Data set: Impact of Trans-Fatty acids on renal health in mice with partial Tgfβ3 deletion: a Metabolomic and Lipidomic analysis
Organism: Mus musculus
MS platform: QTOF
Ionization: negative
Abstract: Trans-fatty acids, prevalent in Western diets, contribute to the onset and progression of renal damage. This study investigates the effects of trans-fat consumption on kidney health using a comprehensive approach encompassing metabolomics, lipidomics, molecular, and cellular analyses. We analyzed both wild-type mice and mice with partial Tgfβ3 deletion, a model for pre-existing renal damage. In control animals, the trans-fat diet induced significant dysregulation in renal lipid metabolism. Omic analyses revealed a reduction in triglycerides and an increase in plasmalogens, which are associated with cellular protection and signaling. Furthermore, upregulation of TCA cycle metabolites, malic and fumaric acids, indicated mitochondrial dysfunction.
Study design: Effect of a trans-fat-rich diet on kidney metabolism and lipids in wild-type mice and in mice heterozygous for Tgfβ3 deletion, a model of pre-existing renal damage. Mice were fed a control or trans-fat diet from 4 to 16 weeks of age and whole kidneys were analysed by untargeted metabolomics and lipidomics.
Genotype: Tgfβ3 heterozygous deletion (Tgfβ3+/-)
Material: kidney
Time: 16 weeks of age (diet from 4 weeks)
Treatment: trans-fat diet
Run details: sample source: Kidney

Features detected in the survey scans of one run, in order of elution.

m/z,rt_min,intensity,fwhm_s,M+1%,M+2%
221.975,0.30,1.3e3,10,-,-
248.963,0.50,1.0e3,6,-,-
327.185,0.50,9.9e2,12,-,-
244.973,0.55,1.4e3,8,-,-
94.917,0.61,2.1e3,5,-,-
288.936,0.61,2.0e3,4,-,-
115.990,0.61,2.0e3,6,-,-
118.943,0.61,1.4e3,10,-,-
262.860,0.63,4.0e3,5,-,-
338.868,0.63,3.9e3,4,-,-
88.970,0.63,3.8e3,5,-,-
100.953,0.63,3.7e3,8,-,-
132.959,0.63,3.6e3,5,-,-
263.866,0.63,3.5e3,5,-,-
144.944,0.63,3.3e3,6,-,-
130.889,0.63,3.0e3,4,-,-
70.999,0.63,2.3e3,4,-,-
172.867,0.63,2.2e3,4,-,-
680.059,0.63,2.1e3,5,-,-
305.861,0.63,2.0e3,5,-,-
215.866,0.63,1.9e3,3,-,-
386.982,0.63,1.6e3,5,-,-
171.876,0.63,1.6e3,3,-,-
275.906,0.63,1.4e3,4,-,-
86.954,0.63,1.4e3,4,-,-
57.952,0.63,1.4e3,8,-,-
456.006,0.63,1.2e3,5,-,-
209.928,0.63,1.2e3,13,-,-
56.964,0.63,1.2e3,4,-,-
164.930,0.63,1.2e3,16,-,-
222.973,0.63,9.7e2,5,-,-
234.913,0.63,9.4e2,5,-,-
221.947,0.65,3.4e3,7,-,-
104.929,0.65,3.0e3,5,-,-
340.985,0.65,2.4e3,5,-,-
188.935,0.65,2.4e3,7,-,-
375.843,0.65,2.0e3,3,-,-
420.842,0.65,1.9e3,4,-,-
444.020,0.65,1.8e3,7,-,-
117.936,0.65,1.5e3,8,-,-
57.962,0.65,1.4e3,4,-,-
666.006,0.65,1.3e3,6,-,-
470.000,0.65,1.1e3,6,-,-
303.862,0.65,1.0e3,5,-,-
395.982,0.65,9.8e2,6,-,-
258.916,0.66,3.8e3,4,-,-
520.910,0.66,2.7e3,6,-,-
226.966,0.66,2.5e3,7,-,-
242.944,0.66,2.1e3,5,-,-
297.900,0.66,1.8e3,3,-,-
131.083,0.68,4.0e3,5,-,-
394.054,0.70,3.0e3,4,-,-
204.003,0.71,3.6e3,4,-,-
260.998,0.71,2.9e3,4,-,-
140.034,0.71,2.6e3,5,-,-
321.129,0.71,2.4e3,4,-,-
243.957,0.71,2.1e3,5,-,-
332.993,0.71,1.4e3,6,-,-
252.991,0.73,3.6e3,5,-,-
430.045,0.73,3.6e3,5,-,-
377.085,0.73,3.5e3,4,-,-
150.041,0.73,3.4e3,6,-,-
103.002,0.73,2.8e3,5,-,-
95.013,0.73,2.8e3,6,-,-
281.035,0.73,2.8e3,5,-,-
341.031,0.73,2.6e3,4,-,-
377.018,0.73,2.1e3,6,-,-
368.076,0.73,2.1e3,4,-,-
409.058,0.73,1.9e3,4,-,-
120.012,0.73,1.7e3,8,-,-
73.029,0.73,1.5e3,5,-,-
146.081,0.75,4.0e3,9,-,-
85.029,0.75,4.0e3,6,-,-
631.139,0.75,3.8e3,4,-,-
544.081,0.75,3.7e3,5,39,-
506.125,0.75,3.7e3,4,-,-
403.148,0.75,3.5e3,9,-,-
439.068,0.75,3.3e3,5,-,-
110.898,0.75,3.2e3,6,-,-
560.152,0.75,3.1e3,4,-,-
523.041,0.75,3.1e3,6,-,-
94.980,0.75,3.0e3,5,-,-
669.095,0.75,3.0e3,4,-,-
253.051,0.75,2.9e3,9,-,-
484.041,0.75,2.7e3,5,-,-
79.956,0.75,2.5e3,5,-,-
324.093,0.75,2.3e3,7,-,-
129.018,0.75,2.3e3,7,-,-
466.123,0.75,1.8e3,4,-,-
507.117,0.75,1.8e3,4,-,-
177.039,0.75,1.6e3,6,-,-
185.993,0.75,1.5e3,4,-,-
457.039,0.75,1.4e3,6,-,-
462.057,0.75,1.4e3,5,-,-
638.213,0.76,3.5e3,5,42,-
455.042,0.76,3.3e3,4,-,-
313.100,0.76,3.2e3,5,-,-
429.090,0.76,2.9e3,4,-,-
763.228,0.76,2.8e3,4,-,-
279.089,0.76,2.8e3,4,-,-
